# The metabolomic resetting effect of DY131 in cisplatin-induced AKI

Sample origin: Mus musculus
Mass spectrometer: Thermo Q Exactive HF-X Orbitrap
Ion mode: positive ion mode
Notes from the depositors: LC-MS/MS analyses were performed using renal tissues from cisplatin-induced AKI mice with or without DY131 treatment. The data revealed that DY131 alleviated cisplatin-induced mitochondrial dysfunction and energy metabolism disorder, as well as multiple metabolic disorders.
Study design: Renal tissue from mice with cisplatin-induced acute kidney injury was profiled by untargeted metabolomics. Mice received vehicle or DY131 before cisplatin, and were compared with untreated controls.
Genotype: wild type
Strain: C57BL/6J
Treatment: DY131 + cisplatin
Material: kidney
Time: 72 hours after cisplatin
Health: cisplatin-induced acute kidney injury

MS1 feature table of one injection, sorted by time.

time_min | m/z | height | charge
3.92 | 740.5 | 1.5e5 | -
3.92 | 748.9 | 1.4e5 | -
3.92 | 498.6 | 1.1e5 | -
3.94 | 507.3 | 1.4e5 | -
3.94 | 499.0 | 1.3e5 | -
3.95 | 119.0 | 3.7e5 | -
3.95 | 94.0 | 1.8e5 | -
3.95 | 170.1 | 1.6e5 | -
3.95 | 160.1 | 1.5e5 | -
3.95 | 408.1 | 1.4e5 | -
3.97 | 136.6 | 4.2e5 | -
3.97 | 327.1 | 2.9e5 | -
3.97 | 377.1 | 2.7e5 | -
3.97 | 556.1 | 2.2e5 | -
3.97 | 556.6 | 1.6e5 | -
3.97 | 749.4 | 1.2e5 | -
3.97 | 507.6 | 1.0e5 | -
3.97 | 401.1 | 1.0e5 | -
3.98 | 513.0 | 4.1e5 | -
3.98 | 707.9 | 2.8e5 | -
3.98 | 422.1 | 2.6e5 | -
4.00 | 528.3 | 2.9e5 | -
4.00 | 752.4 | 1.5e5 | -
4.01 | 513.3 | 3.2e5 | -
4.01 | 84.1 | 2.7e5 | -
4.01 | 522.0 | 2.0e5 | -
4.01 | 379.1 | 1.4e5 | -
4.03 | 102.1 | 2.3e5 | -
4.03 | 226.2 | 1.8e5 | -
4.03 | 522.3 | 1.7e5 | -
4.03 | 216.1 | 1.5e5 | -
4.03 | 101.1 | 1.5e5 | -
4.04 | 560.2 | 2.0e5 | 1
4.04 | 837.0 | 1.1e5 | -
4.04 | 176.1 | 1.1e5 | -
4.04 | 770.9 | 9.4e4 | -
4.04 | 796.5 | 8.3e4 | -
4.06 | 551.3 | 3.3e5 | -
4.06 | 551.7 | 2.6e5 | -
4.06 | 546.0 | 1.1e5 | -
